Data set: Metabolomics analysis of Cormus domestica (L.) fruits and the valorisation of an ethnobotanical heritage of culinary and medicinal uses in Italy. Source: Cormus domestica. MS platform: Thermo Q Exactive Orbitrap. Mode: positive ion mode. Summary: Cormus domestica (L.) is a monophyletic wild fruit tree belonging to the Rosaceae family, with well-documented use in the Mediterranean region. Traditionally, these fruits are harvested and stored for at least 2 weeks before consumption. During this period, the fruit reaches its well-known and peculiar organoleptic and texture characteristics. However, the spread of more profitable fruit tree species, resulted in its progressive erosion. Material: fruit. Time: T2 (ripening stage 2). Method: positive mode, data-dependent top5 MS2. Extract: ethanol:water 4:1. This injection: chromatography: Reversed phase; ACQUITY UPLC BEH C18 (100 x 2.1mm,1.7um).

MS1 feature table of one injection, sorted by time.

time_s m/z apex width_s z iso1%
519 274.2738 1.8e6 4 - -
519 281.1722 1.0e6 5 - -
519 313.2371 9.9e5 8 - -
520 299.1616 5.9e6 3 - -
520 348.3258 4.6e6 4 - -
520 111.1167 3.4e6 4 - -
520 221.1171 2.5e6 3 - -
520 221.1507 1.9e6 4 - -
520 203.0487 1.8e6 11 - -
520 277.1793 1.5e6 3 - -
520 349.1983 1.4e6 5 - -
520 217.1796 1.1e6 4 - -
520 361.2346 9.0e5 5 - -
520 319.1514 8.2e5 3 - -
520 247.0122 7.5e5 244 - -
521 199.1691 4.3e6 4 1 12
521 267.1565 1.2e6 4 - -
521 217.1042 8.6e5 130 - -
521 393.2244 7.8e5 23 - -
522 251.1978 1.7e6 5 - -
522 115.0388 1.1e6 82 - -
523 290.2841 3.5e6 3 - -
523 181.0830 6.8e5 145 - -
523 172.1694 3.6e6 3 - -
523 194.1513 1.4e6 3 - -
523 338.2606 1.4e6 10 1 30
523 393.2609 6.7e5 6 - -
524 317.2086 1.0e6 4 - -
524 295.2266 9.7e5 14 - -
524 273.1095 9.6e5 3 - -
524 272.2582 7.6e5 3 - -
525 119.0842 1.5e6 5 - -
526 346.3102 7.2e6 3 1 24
526 617.2564 9.2e5 4 - -
526 329.2298 7.9e5 5 - -
527 119.0852 6.2e6 3 - -
527 135.0802 4.6e6 4 - -
527 846.4416 3.5e6 3 1 44
527 499.1635 3.5e6 3 - -
527 867.3710 3.4e6 3 1 53
527 281.1382 3.3e6 4 - -
527 243.0957 3.1e6 4 2 28
527 488.3003 2.5e6 3 1 33
527 505.1805 1.9e6 3 - -
527 523.1302 1.8e6 3 - -
527 515.1359 1.5e6 3 - -
527 525.1266 1.2e6 3 - -
527 107.0854 1.1e6 5 - -
527 299.1488 1.0e6 3 - -
527 483.1860 9.5e5 3 - -
527 236.0879 9.4e5 3 - -
527 458.2532 7.5e5 3 - -
527 476.2640 6.6e6 4 1 27
527 446.2535 4.7e6 4 1 28
527 173.9847 4.4e6 3 - -
527 462.2483 3.7e6 4 - -
527 444.2378 3.7e6 4 1 30
527 614.4411 3.0e6 3 - -
527 197.1535 8.6e5 4 - -
527 228.2320 6.8e5 4 - -
528 211.1691 9.0e5 6 - -
528 274.2738 7.3e5 3 - -
529 348.3259 5.3e6 3 1 26
529 318.2789 2.2e6 3 - -
530 186.2214 1.0e6 4 - -
530 251.1251 8.2e5 5 - -
530 233.1510 6.8e5 6 - -
531 252.2295 7.1e6 3 1 15
531 249.1459 2.7e6 3 - -
531 227.1640 2.2e6 3 - -
531 231.2459 1.4e6 3 - -
531 207.1351 1.4e6 3 - -
531 212.2370 1.3e6 3 - -
531 419.2402 1.2e6 3 - -
531 181.1221 1.2e6 5 - -
531 223.1665 3.4e6 3 - -
531 301.2847 1.3e6 4 - -
531 201.1847 1.3e6 3 - -
531 509.3234 1.3e6 3 - -
531 263.1978 1.1e6 7 - -
532 323.2191 3.8e6 8 1 16
532 333.2033 1.1e6 5 - -
532 183.1741 7.2e5 6 - -
533 296.2195 2.5e6 3 - -
533 186.1850 1.7e6 4 - -
533 228.1957 1.1e6 4 - -
533 208.1670 6.9e5 4 - -
534 302.2837 7.3e5 6 - -
535 241.1770 1.4e6 3 - -
535 361.1982 1.3e6 3 - -
535 247.1666 1.3e6 4 - -
535 367.2455 6.8e5 14 - -
535 271.2266 3.0e6 7 1 15
535 257.2108 1.4e6 6 - -
535 237.1457 1.2e6 6 - -
535 265.1408 7.3e5 6 - -
536 173.0781 1.0e6 15 - -
537 265.1772 1.8e6 6 - -
537 338.2605 1.8e6 3 - -
537 140.0680 1.6e6 13 - -
537 209.1897 1.5e6 3 - -
537 198.1850 1.1e6 3 - -
538 134.9963 6.9e6 144 - -
538 102.1276 5.7e6 130 - -
538 221.1170 3.4e6 3 - -
538 294.2062 2.8e6 3 - -
538 191.1792 2.2e6 6 - -
538 337.2348 1.4e6 7 - -
538 223.2053 1.3e6 3 - -
538 153.1272 1.2e6 4 - -
538 309.2044 8.9e5 6 - -
538 381.2610 8.1e5 7 - -
538 283.1878 7.9e5 4 - -
538 161.0958 6.8e5 5 - -
539 230.2476 7.4e6 4 - -
539 88.1120 3.3e6 117 - -
539 319.2242 5.9e6 4 1 20
539 297.2423 3.1e6 4 - -
539 311.1610 1.0e6 7 - -
540 149.0959 7.0e6 4 1 9
540 359.2400 5.8e6 3 - -
540 90.9765 4.7e6 79 - -
540 453.1669 3.3e6 4 - -
540 354.2846 3.1e6 3 - -
540 289.1793 9.8e5 7 - -
540 119.0853 8.8e5 4 - -
540 135.0802 8.6e5 4 - -
540 103.0752 6.8e5 18 - -
541 318.2788 4.2e6 3 - -
541 225.0343 9.8e5 57 - -
541 409.2558 7.3e5 16 - -
542 259.1663 9.2e5 5 - -
543 76.0736 4.6e6 3 - -
543 348.3255 4.1e6 3 - -
543 212.2369 4.0e6 4 1 18
543 191.1792 2.6e6 3 - -
543 151.9495 2.3e6 244 - -
543 134.0962 1.9e6 4 - -
543 303.5617 1.9e6 2 - -
543 209.1898 1.7e6 3 - -
543 76.3244 1.5e6 3 - -
543 135.1165 1.5e6 4 - -
543 153.1272 1.4e6 3 - -
543 223.2054 1.3e6 3 - -
543 209.1532 1.0e6 4 - -
543 91.0522 3.9e6 2 - -
543 141.9584 3.0e6 7 - -
543 305.3216 2.6e6 4 - -
543 241.2160 8.0e5 12 - -
543 335.1836 8.0e5 3 - -
543 265.2140 6.8e5 10 - -
544 221.1898 1.1e6 9 - -
544 297.0494 8.4e5 12 - -
545 241.1771 3.3e6 3 - -
545 183.1356 1.0e6 6 - -
546 292.2244 1.6e6 4 - -
547 325.1983 2.9e6 3 - -
547 453.3359 2.6e6 3 1 33
547 302.2841 2.3e6 4 - -
547 272.2582 2.0e6 3 - -
547 140.0680 1.8e6 23 - -
547 267.1565 1.6e6 4 - -
547 579.3273 1.2e6 3 - -
547 605.3355 1.2e6 3 - -
547 506.3839 1.1e6 3 - -
547 425.3410 1.0e6 3 - -
547 365.2295 6.7e5 27 - -
547 347.2189 6.7e5 4 - -
548 129.0520 4.3e6 66 1 7
548 338.2605 2.4e6 4 - -
548 327.0777 8.8e5 3 - -
548 340.2577 7.9e5 4 - -
549 257.1509 1.9e6 3 - -
549 267.1930 8.4e5 9 - -
550 290.2840 4.3e6 3 - -
550 111.0439 2.4e6 99 - -
550 203.0487 1.9e6 18 - -
551 348.3258 6.1e6 3 - -
551 85.0283 4.3e6 84 - -
551 365.1357 2.0e6 3 - -
551 331.1877 1.5e6 4 - -
551 323.2556 8.8e5 5 - -
551 163.0752 8.2e5 3 - -
551 337.0746 7.8e5 19 - -
551 299.1617 7.4e6 3 1 20
551 277.1797 6.9e6 3 1 20
551 161.0959 1.5e6 4 - -
551 263.1980 1.0e6 10 - -
551 203.1065 8.3e5 3 - -
552 437.1931 6.8e6 4 1 26
553 141.9584 2.8e6 20 - -
553 415.2113 9.6e5 3 - -
553 453.1671 7.9e5 3 - -
554 293.2086 2.8e6 4 1 16
554 267.1564 2.2e6 4 1 17
554 287.1979 1.3e6 4 - -
554 361.1981 1.3e6 4 - -
554 162.9915 1.3e6 117 - -
554 353.2299 9.1e5 11 - -
554 285.2423 6.8e5 7 - -
